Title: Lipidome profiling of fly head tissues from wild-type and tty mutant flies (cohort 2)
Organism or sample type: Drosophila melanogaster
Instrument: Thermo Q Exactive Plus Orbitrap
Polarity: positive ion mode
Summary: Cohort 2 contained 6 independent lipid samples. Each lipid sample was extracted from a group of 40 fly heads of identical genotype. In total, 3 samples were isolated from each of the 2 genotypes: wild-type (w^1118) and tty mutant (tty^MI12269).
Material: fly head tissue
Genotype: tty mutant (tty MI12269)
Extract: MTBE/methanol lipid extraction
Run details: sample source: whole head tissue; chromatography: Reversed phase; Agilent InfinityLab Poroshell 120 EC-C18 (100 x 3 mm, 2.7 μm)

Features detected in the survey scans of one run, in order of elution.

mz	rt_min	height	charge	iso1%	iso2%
568.232	9.54	1.5e5	-	-	-
506.360	9.54	1.5e5	-	-	-
590.214	9.54	1.4e5	-	-	-
554.392	9.54	1.2e5	-	-	-
510.400	9.55	6.4e5	1	30	-
337.234	9.55	5.4e5	1	17	-
909.583	9.55	3.8e5	-	-	-
521.330	9.55	3.5e5	-	-	-
904.380	9.55	3.5e5	1	37	-
437.285	9.55	3.2e5	-	-	-
920.404	9.55	3.0e5	1	67	-
979.597	9.55	1.9e5	-	-	-
574.242	9.55	1.5e5	-	-	-
958.595	9.55	1.5e5	-	-	-
581.262	9.55	1.2e5	-	-	-
840.559	9.56	2.2e5	-	-	-
384.277	9.56	1.9e5	-	-	-
819.047	9.56	1.8e5	-	-	-
993.587	9.56	1.4e5	-	-	-
548.295	9.57	7.0e5	-	-	-
341.266	9.57	5.0e5	-	-	-
513.318	9.57	2.4e5	-	-	-
413.286	9.57	2.2e5	-	-	-
473.266	9.57	2.0e5	-	-	-
863.074	9.57	1.8e5	-	-	-
537.285	9.57	1.6e5	-	-	-
406.388	9.57	1.2e5	-	-	-
885.087	9.57	1.1e5	-	-	-
453.985	9.57	1.1e5	-	-	-
553.263	9.58	1.5e5	-	-	-
337.313	9.58	1.1e5	-	-	-
315.252	9.59	1.9e5	-	-	-
540.374	9.59	1.7e5	-	-	-
400.378	9.60	7.5e5	1	27	-
903.377	9.60	5.4e5	-	-	-
378.321	9.60	4.1e5	-	-	-
430.388	9.60	3.6e5	-	-	-
515.355	9.60	3.4e5	-	-	-
555.412	9.60	3.0e5	-	-	-
818.546	9.60	2.9e5	-	-	-
1017.686	9.60	2.7e5	1	78	-
319.284	9.60	2.6e5	-	-	-
383.276	9.60	2.5e5	-	-	-
510.499	9.60	1.7e5	-	-	-
465.277	9.60	1.2e5	-	-	-
364.305	9.60	1.1e5	-	-	-
978.560	9.60	1.0e5	-	-	-
997.621	9.60	9.1e5	1	55	23
336.310	9.60	4.1e5	-	-	-
370.201	9.60	2.7e5	1	32	-
550.374	9.60	2.3e5	-	-	-
309.227	9.60	1.2e5	-	-	-
1039.668	9.61	5.5e5	1	57	31
558.264	9.61	1.0e5	-	-	-
975.640	9.62	5.8e5	1	53	-
528.392	9.62	3.8e5	-	-	-
487.359	9.62	3.3e5	-	-	-
562.308	9.62	2.4e5	1	28	-
407.237	9.62	2.1e5	-	-	-
504.342	9.62	1.9e5	-	-	-
464.313	9.62	1.9e5	-	-	-
580.408	9.62	1.7e5	-	-	-
507.799	9.62	1.3e5	-	-	-
609.459	9.62	1.0e5	-	-	-
413.319	9.63	3.8e5	-	-	-
796.533	9.63	2.9e5	-	-	-
464.358	9.63	2.7e5	1	44	-
521.297	9.63	2.5e5	-	-	-
311.255	9.63	2.5e5	-	-	-
567.354	9.63	1.8e5	-	-	-
369.260	9.63	1.8e5	-	-	-
627.480	9.64	3.4e5	-	-	-
451.280	9.64	3.3e5	-	-	-
483.408	9.64	3.0e5	-	-	-
528.320	9.64	2.6e5	-	-	-
315.231	9.64	2.2e5	-	-	-
343.211	9.64	1.8e5	-	-	-
819.549	9.64	1.3e5	-	-	-
379.324	9.64	1.3e5	-	-	-
492.308	9.64	1.1e5	-	-	-
702.325	9.64	1.0e5	-	-	-
464.292	9.65	7.3e5	1	27	-
385.153	9.65	6.2e5	-	-	-
352.320	9.65	6.2e5	-	-	-
355.224	9.65	4.2e5	-	-	-
472.331	9.65	2.7e5	-	-	-
516.356	9.65	2.6e5	-	-	-
604.345	9.65	2.1e5	-	-	-
524.451	9.65	1.2e5	-	-	-
541.328	9.65	1.2e5	-	-	-
508.211	9.65	1.2e5	-	-	-
436.272	9.65	1.2e5	-	-	-
686.504	9.65	1.1e5	-	-	-
687.398	9.65	1.1e5	-	-	-
636.295	9.65	1.1e5	-	-	-
623.348	9.65	1.0e5	-	-	-
363.171	9.66	4.1e5	-	-	-
507.297	9.66	1.9e5	-	-	-
505.347	9.66	1.2e5	-	-	-
620.322	9.66	3.5e5	1	44	-
628.483	9.66	1.6e5	-	-	-
708.342	9.66	1.4e5	-	-	-
521.799	9.66	1.3e5	-	-	-
435.301	9.66	1.0e5	-	-	-
333.242	9.67	8.8e5	-	-	-
466.373	9.67	5.9e5	1	29	-
471.329	9.67	4.6e5	-	-	-
552.329	9.67	3.1e5	1	43	-
797.034	9.67	1.9e5	2	61	-
576.408	9.67	1.1e5	-	-	-
342.212	9.68	3.1e5	-	-	-
443.334	9.70	6.4e5	-	-	-
423.430	9.70	6.4e5	1	29	-
439.425	9.70	2.1e5	1	47	-
543.293	9.70	1.6e5	-	-	-
386.157	9.70	1.5e5	-	-	-
348.347	9.70	1.1e5	-	-	-
353.324	9.71	2.1e5	-	-	-
774.520	9.71	2.0e5	-	-	-
334.245	9.71	1.8e5	-	-	-
397.271	9.71	1.7e5	-	-	-
306.300	9.71	1.5e5	-	-	-
520.807	9.71	1.3e5	2	81	-
397.255	9.71	1.3e5	-	-	-
392.373	9.71	1.2e5	-	-	-
642.304	9.71	1.1e5	-	-	-
581.403	9.72	3.6e5	1	43	-
1043.702	9.72	2.7e5	1	67	-
558.352	9.72	1.9e5	-	-	-
327.241	9.72	1.8e5	-	-	-
531.295	9.72	1.7e5	-	-	-
1012.640	9.72	1.6e5	-	-	-
530.321	9.72	1.2e5	-	-	-
327.007	9.72	1.1e5	-	-	-
978.559	9.72	1.1e5	-	-	-
438.378	9.72	8.9e5	1	26	-
1065.684	9.72	8.3e5	1	54	33
1001.655	9.72	7.2e5	1	50	14
487.351	9.72	4.1e5	-	-	-
354.271	9.72	3.5e5	-	-	-
536.370	9.72	2.3e5	-	-	-
1045.619	9.72	2.1e5	1	61	-
730.995	9.72	1.9e5	-	-	-
474.335	9.72	1.6e5	-	-	-
486.273	9.72	1.6e5	-	-	-
505.298	9.72	1.5e5	-	-	-
484.318	9.72	1.5e5	-	-	-
968.581	9.72	1.5e5	2	93	-
1034.665	9.72	1.4e5	-	-	-
568.416	9.72	1.4e5	-	-	-
365.193	9.72	1.4e5	-	-	-
672.525	9.72	1.3e5	-	-	-
1026.646	9.72	1.3e5	-	-	-
1006.617	9.72	1.2e5	-	-	-
465.207	9.72	1.1e5	-	-	-
390.276	9.72	1.1e5	-	-	-
982.091	9.73	3.0e5	-	-	-
956.578	9.73	2.5e5	-	-	-
520.305	9.73	2.5e5	-	-	-
775.021	9.73	2.4e5	-	-	-
548.310	9.73	1.5e5	-	-	-
408.229	9.73	1.5e5	-	-	-
572.297	9.73	1.4e5	-	-	-
979.573	9.73	1.4e5	-	-	-
990.107	9.73	1.3e5	-	-	-
1002.612	9.73	1.3e5	-	-	-
526.277	9.73	1.3e5	-	-	-
591.946	9.73	1.1e5	-	-	-
974.660	9.73	1.1e5	1	70	-
827.551	9.74	2.1e5	2	71	-
480.641	9.74	1.7e5	-	-	-
462.289	9.74	1.3e5	-	-	-
567.412	9.75	3.6e5	-	-	-
958.595	9.75	1.4e5	-	-	-
947.608	9.75	1.3e5	-	-	-
582.431	9.75	1.2e5	-	-	-
422.347	9.76	5.8e5	-	-	-
491.292	9.76	2.9e5	2	64	-
1025.554	9.76	2.0e5	-	-	-
930.635	9.76	2.0e5	-	-	-
479.973	9.76	1.8e5	1	39	-
518.255	9.76	1.5e5	-	-	-
992.580	9.76	1.4e5	-	-	-
537.915	9.76	1.2e5	-	-	-
534.806	9.76	1.2e5	-	-	-
1011.636	9.76	1.1e5	-	-	-
391.224	9.77	7.5e5	1	26	11
1003.572	9.77	5.5e5	-	-	-
499.281	9.77	4.8e5	2	46	-
562.298	9.77	4.5e5	1	35	-
353.130	9.77	2.9e5	1	32	-
587.355	9.77	2.4e5	-	-	-
616.230	9.77	1.7e5	-	-	-
738.931	9.77	1.7e5	-	-	-
749.922	9.77	1.6e5	-	-	-
512.316	9.77	1.6e5	-	-	-
1030.680	9.77	1.5e5	-	-	-
1005.613	9.77	1.5e5	-	-	-
302.144	9.77	1.3e5	-	-	-
849.564	9.77	1.3e5	-	-	-
507.267	9.77	1.2e5	-	-	-
351.001	9.77	1.2e5	-	-	-
771.447	9.77	1.1e5	-	-	-
488.355	9.77	1.1e5	-	-	-
578.276	9.78	7.5e5	1	32	-
316.177	9.78	4.8e5	-	-	-
600.258	9.78	2.9e5	-	-	-
957.593	9.78	2.9e5	-	-	-
1013.643	9.78	1.5e5	-	-	-
512.361	9.78	1.4e5	-	-	-
441.224	9.78	1.2e5	-	-	-
453.441	9.78	1.1e5	-	-	-
682.260	9.78	1.0e5	-	-	-
427.302	9.79	5.4e5	-	-	-
469.312	9.79	5.1e5	-	-	-
806.040	9.79	1.9e5	-	-	-
1003.114	9.79	1.6e5	-	-	-
584.280	9.79	1.5e5	-	-	-
931.638	9.79	1.2e5	-	-	-
1024.135	9.79	1.0e5	-	-	-
534.304	9.79	1.9e5	-	-	-
752.506	9.79	1.8e5	2	93	-
423.350	9.79	1.5e5	-	-	-
360.231	9.79	1.4e5	-	-	-
534.227	9.80	2.7e5	1	36	-
1004.576	9.80	2.4e5	1	53	-
344.157	9.80	1.4e5	-	-	-
496.849	9.80	1.1e5	-	-	-
399.307	9.81	4.3e5	-	-	-
581.428	9.81	3.6e5	-	-	-
463.301	9.81	3.1e5	-	-	-
805.538	9.81	2.0e5	-	-	-
783.525	9.81	2.0e5	-	-	-
428.305	9.81	1.8e5	-	-	-
628.498	9.81	1.6e5	-	-	-
479.977	9.81	1.3e5	-	-	-
499.267	9.81	1.3e5	-	-	-
457.312	9.81	1.2e5	-	-	-
948.611	9.81	1.1e5	-	-	-
850.065	9.81	1.1e5	-	-	-
520.265	9.81	1.0e5	-	-	-
394.352	9.82	6.8e5	1	32	-
452.321	9.82	1.3e5	2	50	-
377.325	9.82	1.1e5	-	-	-
406.355	9.82	1.1e5	-	-	-
619.917	9.83	1.5e5	-	-	-
512.334	9.83	1.1e5	-	-	-
593.326	9.83	1.1e5	-	-	-
695.974	9.83	1.1e5	-	-	-
606.274	9.84	3.9e5	-	-	-
559.173	9.84	3.7e5	1	40	-
483.363	9.84	2.8e5	-	-	-
886.608	9.84	2.6e5	1	42	-
584.472	9.84	2.5e5	-	-	-
352.344	9.84	1.8e5	-	-	-
762.014	9.84	1.8e5	-	-	-
730.494	9.84	1.7e5	-	-	-
763.922	9.84	1.4e5	-	-	-
623.348	9.84	1.2e5	-	-	-
308.279	9.84	1.0e5	-	-	-
384.193	9.84	1.0e5	-	-	-
504.341	9.85	5.1e5	-	-	-
595.940	9.85	2.3e5	-	-	-
307.055	9.85	2.0e5	-	-	-
480.645	9.85	1.2e5	-	-	-
601.261	9.85	1.1e5	-	-	-
740.502	9.85	1.0e5	-	-	-
525.275	9.85	4.8e5	-	-	-
1026.557	9.85	1.5e5	-	-	-
540.245	9.85	1.2e5	-	-	-
439.281	9.86	3.1e5	-	-	-
379.237	9.86	2.1e5	-	-	-
653.495	9.86	1.3e5	-	-	-
679.511	9.87	4.3e5	1	49	-
374.326	9.87	4.2e5	-	-	-
369.222	9.87	2.9e5	1	26	-
456.308	9.87	2.1e5	-	-	-
425.287	9.87	2.0e5	-	-	-
554.175	9.87	1.8e5	-	-	-
384.280	9.87	1.6e5	-	-	-
461.263	9.87	1.5e5	-	-	-
505.344	9.87	1.5e5	-	-	-
619.342	9.87	1.2e5	-	-	-
335.257	9.87	1.1e5	-	-	-
663.780	9.87	1.1e5	-	-	-
400.311	9.87	1.1e5	-	-	-
464.430	9.87	1.1e5	-	-	-
361.183	9.87	1.0e5	-	-	-
309.239	9.88	1.9e5	-	-	-
607.278	9.88	1.1e5	-	-	-
965.142	9.89	1.1e5	-	-	-
383.276	9.90	7.8e5	-	-	-
378.321	9.90	4.3e5	1	21	-
540.446	9.90	4.2e5	-	-	-
433.253	9.90	3.5e5	-	-	-
421.271	9.90	3.3e5	-	-	-
842.582	9.90	2.2e5	-	-	-
784.026	9.90	2.1e5	-	-	-
377.247	9.90	1.7e5	-	-	-
320.200	9.90	1.7e5	-	-	-
649.439	9.90	1.1e5	-	-	-
686.467	9.90	1.1e5	-	-	-
494.368	9.90	1.0e5	-	-	-
708.480	9.91	1.6e5	2	73	-
657.993	9.91	1.0e5	-	-	-
440.285	9.91	1.0e5	-	-	-
368.227	9.91	7.8e5	-	-	-
739.499	9.92	2.3e5	2	92	-
420.331	9.92	1.9e5	-	-	-
649.105	9.92	1.3e5	-	-	-
964.640	9.92	1.0e5	-	-	-
350.326	9.93	3.4e5	-	-	-
372.355	9.93	3.0e5	-	-	-
548.370	9.93	2.9e5	1	26	-
761.512	9.93	2.3e5	1	40	-
798.556	9.93	2.1e5	1	48	-
843.585	9.93	1.2e5	-	-	-
420.404	9.93	1.1e5	-	-	-
388.378	9.94	2.8e5	1	30	-
463.299	9.95	3.1e5	-	-	-
331.275	9.95	1.8e5	-	-	-
416.409	9.95	1.5e5	-	-	-
919.614	9.95	1.4e5	-	-	-
541.450	9.95	1.3e5	-	-	-
434.257	9.95	1.1e5	-	-	-
458.456	9.96	3.4e5	-	-	-
717.486	9.96	2.9e5	2	58	-
490.290	9.96	2.8e5	-	-	-
303.232	9.96	2.4e5	-	-	-
920.615	9.96	2.2e5	-	-	-
943.129	9.96	1.6e5	-	-	-
570.352	9.96	1.4e5	-	-	-
374.362	9.96	1.2e5	-	-	-
367.245	9.96	1.0e5	-	-	-
325.213	9.96	1.0e5	-	-	-
409.307	9.97	3.0e5	1	32	-
484.276	9.97	2.0e5	1	21	-
634.764	9.98	1.1e5	-	-	-
333.299	9.98	1.5e5	-	-	-
942.627	9.98	1.3e5	-	-	-
541.334	9.99	1.6e5	1	35	-
619.754	9.99	1.2e5	3	92	-
363.250	10.00	2.1e5	1	22	-
754.530	10.00	1.6e5	1	42	-
921.116	10.01	2.0e5	-	-	-
898.601	10.03	3.1e5	1	57	-
695.473	10.03	1.8e5	2	76	-
661.302	10.03	1.1e5	-	-	-
459.460	10.03	1.0e5	-	-	-
756.435	10.04	4.4e5	1	45	9
496.420	10.04	4.2e5	1	29	-
686.357	10.04	4.0e5	1	43	-
691.313	10.04	2.8e5	-	-	-
506.323	10.04	1.4e5	1	37	-
605.413	10.04	1.1e5	-	-	-
391.318	10.04	1.4e5	-	-	-
673.962	10.05	1.3e5	-	-	-
770.451	10.06	3.0e5	-	-	-
454.388	10.07	1.2e5	-	-	-
317.268	10.08	5.4e5	-	-	-
673.460	10.08	1.5e5	-	-	-
590.403	10.08	1.3e5	-	-	-
334.295	10.09	2.8e5	-	-	-
714.535	10.09	1.1e5	-	-	-
877.090	10.12	3.5e5	-	-	-
899.103	10.12	2.2e5	-	-	-
987.547	10.12	2.1e5	1	62	-
368.153	10.12	1.5e5	-	-	-
771.454	10.12	1.4e5	-	-	-
590.738	10.12	1.3e5	-	-	-
710.504	10.12	1.2e5	-	-	-
318.271	10.12	1.1e5	-	-	-
431.318	10.12	1.0e5	-	-	-
576.062	10.12	1.0e5	-	-	-
417.302	10.13	3.7e5	-	-	-
352.179	10.15	3.9e5	1	24	-
855.076	10.15	3.7e5	2	64	-
488.310	10.15	1.4e5	-	-	-
1019.501	10.15	1.1e5	-	-	-
639.311	10.16	8.9e5	-	-	-
656.809	10.16	7.0e5	2	85	-
659.788	10.16	6.2e5	1	19	-
710.393	10.16	5.0e5	-	-	-
876.588	10.16	3.1e5	-	-	-
668.346	10.16	3.0e5	1	33	-
657.340	10.16	2.2e5	-	-	-
457.349	10.16	2.0e5	1	30	-
696.351	10.16	1.7e5	-	-	-
300.289	10.16	1.5e5	-	-	-
727.418	10.16	1.4e5	-	-	-
575.728	10.16	1.3e5	-	-	-
679.417	10.16	1.3e5	-	-	-
670.509	10.16	1.3e5	-	-	-
306.300	10.16	1.1e5	-	-	-
839.551	10.16	1.1e5	-	-	-
674.462	10.16	1.0e5	-	-	-
369.161	10.17	4.3e5	1	23	-
322.271	10.17	1.9e5	-	-	-
441.300	10.17	1.5e5	-	-	-
651.447	10.17	1.2e5	-	-	-
